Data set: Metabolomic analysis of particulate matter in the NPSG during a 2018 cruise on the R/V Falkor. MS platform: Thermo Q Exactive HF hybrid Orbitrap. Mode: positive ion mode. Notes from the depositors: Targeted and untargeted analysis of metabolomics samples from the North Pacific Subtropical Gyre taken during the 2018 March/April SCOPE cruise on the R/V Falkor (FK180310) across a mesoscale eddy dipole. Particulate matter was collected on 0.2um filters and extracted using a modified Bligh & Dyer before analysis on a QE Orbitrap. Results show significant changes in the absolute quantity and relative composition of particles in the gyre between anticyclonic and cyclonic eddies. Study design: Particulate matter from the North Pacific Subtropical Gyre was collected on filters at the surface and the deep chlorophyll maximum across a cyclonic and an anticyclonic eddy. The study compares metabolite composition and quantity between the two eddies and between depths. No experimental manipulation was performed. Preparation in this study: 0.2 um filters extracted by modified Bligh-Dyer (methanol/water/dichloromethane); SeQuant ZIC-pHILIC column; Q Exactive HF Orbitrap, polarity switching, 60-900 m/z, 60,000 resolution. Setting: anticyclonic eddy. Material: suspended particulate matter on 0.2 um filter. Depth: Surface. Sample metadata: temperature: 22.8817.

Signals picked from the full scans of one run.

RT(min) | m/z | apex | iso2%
17.22 | 275.149 | 2.9e4 | -
17.24 | 149.133 | 3.4e4 | -
17.24 | 437.997 | 3.3e4 | -
17.25 | 191.107 | 3.7e4 | -
17.25 | 198.149 | 3.4e4 | -
17.25 | 154.123 | 3.3e4 | -
17.27 | 224.128 | 3.6e4 | -
17.27 | 436.254 | 3.3e4 | -
17.27 | 287.149 | 3.2e4 | -
17.27 | 98.097 | 3.1e4 | -
17.28 | 292.139 | 3.4e4 | -
17.28 | 202.108 | 2.9e4 | -
17.30 | 94.547 | 1.8e5 | -
17.30 | 418.244 | 3.2e4 | -
17.30 | 272.149 | 2.9e4 | -
17.31 | 207.102 | 3.4e4 | -
17.34 | 95.050 | 8.3e4 | -
17.34 | 138.055 | 3.0e4 | -
17.34 | 96.089 | 3.0e4 | -
17.34 | 303.959 | 2.9e4 | -
17.34 | 325.202 | 2.9e4 | -
17.36 | 257.933 | 5.5e4 | -
17.36 | 284.988 | 4.2e4 | -
17.36 | 278.212 | 3.6e4 | -
17.36 | 297.170 | 3.4e4 | -
17.36 | 199.181 | 3.4e4 | -
17.36 | 242.139 | 3.2e4 | -
17.37 | 160.097 | 3.5e4 | -
17.37 | 279.159 | 3.5e4 | -
17.37 | 352.233 | 3.5e4 | -
17.37 | 334.223 | 3.4e4 | -
17.37 | 228.131 | 3.3e4 | -
17.37 | 216.123 | 3.1e4 | -
17.39 | 94.546 | 2.0e5 | -
17.39 | 311.186 | 4.2e4 | -
17.39 | 277.200 | 3.3e4 | -
17.39 | 128.107 | 2.8e4 | -
17.40 | 152.082 | 3.5e4 | -
17.40 | 110.105 | 3.0e4 | -
17.40 | 178.123 | 3.0e4 | -
17.42 | 101.028 | 4.3e4 | -
17.42 | 360.202 | 3.6e4 | -
17.42 | 184.105 | 3.5e4 | -
17.44 | 90.056 | 3.7e4 | -
17.44 | 143.067 | 3.0e4 | -
17.45 | 141.006 | 5.2e4 | -
17.45 | 207.138 | 3.8e4 | -
17.45 | 91.030 | 3.4e4 | -
17.45 | 145.086 | 3.4e4 | -
17.47 | 237.112 | 3.1e4 | -
17.48 | 95.050 | 8.2e4 | -
17.48 | 233.981 | 5.1e4 | -
17.48 | 191.107 | 3.2e4 | -
17.48 | 119.036 | 3.2e4 | -
17.48 | 304.212 | 2.9e4 | -
17.51 | 232.984 | 4.3e4 | -
17.51 | 90.526 | 4.1e4 | -
17.51 | 136.076 | 3.6e4 | -
17.51 | 316.176 | 3.1e4 | -
17.51 | 183.113 | 3.0e4 | -
17.53 | 196.097 | 3.3e4 | -
17.53 | 138.100 | 2.9e4 | -
17.56 | 165.064 | 4.8e4 | -
17.57 | 94.546 | 2.0e5 | -
17.59 | 102.067 | 5.5e4 | -
17.59 | 126.103 | 4.4e4 | -
17.59 | 117.103 | 4.1e4 | -
17.59 | 153.074 | 3.7e4 | -
17.59 | 73.077 | 3.4e4 | -
17.59 | 84.045 | 3.4e4 | -
17.59 | 175.112 | 2.9e4 | -
17.59 | 272.150 | 2.9e4 | -
17.60 | 83.038 | 3.5e4 | -
17.60 | 224.128 | 3.4e4 | -
17.60 | 125.987 | 3.0e4 | -
17.62 | 200.042 | 7.9e4 | -
17.62 | 112.087 | 3.4e4 | -
17.65 | 110.009 | 3.2e4 | -
17.65 | 192.138 | 2.8e4 | -
17.67 | 167.143 | 3.7e4 | -
17.67 | 352.233 | 3.4e4 | -
17.68 | 290.269 | 3.2e4 | -
17.68 | 297.170 | 3.2e4 | -
17.68 | 264.181 | 2.9e4 | -
17.68 | 196.133 | 2.9e4 | -
17.68 | 222.149 | 2.9e4 | -
17.68 | 145.934 | 2.8e4 | -
17.68 | 154.123 | 2.8e4 | -
17.70 | 139.087 | 3.1e4 | -
17.70 | 83.086 | 2.8e4 | -
17.71 | 90.526 | 3.7e4 | -
17.71 | 303.959 | 3.2e4 | -
17.74 | 95.050 | 7.8e4 | -
17.74 | 227.212 | 2.9e4 | -
17.77 | 218.103 | 3.2e4 | -
17.79 | 360.202 | 2.8e4 | -
17.80 | 71.050 | 2.8e4 | -
17.82 | 84.045 | 3.1e4 | -
17.84 | 94.547 | 1.8e5 | -
17.84 | 303.959 | 2.9e4 | -
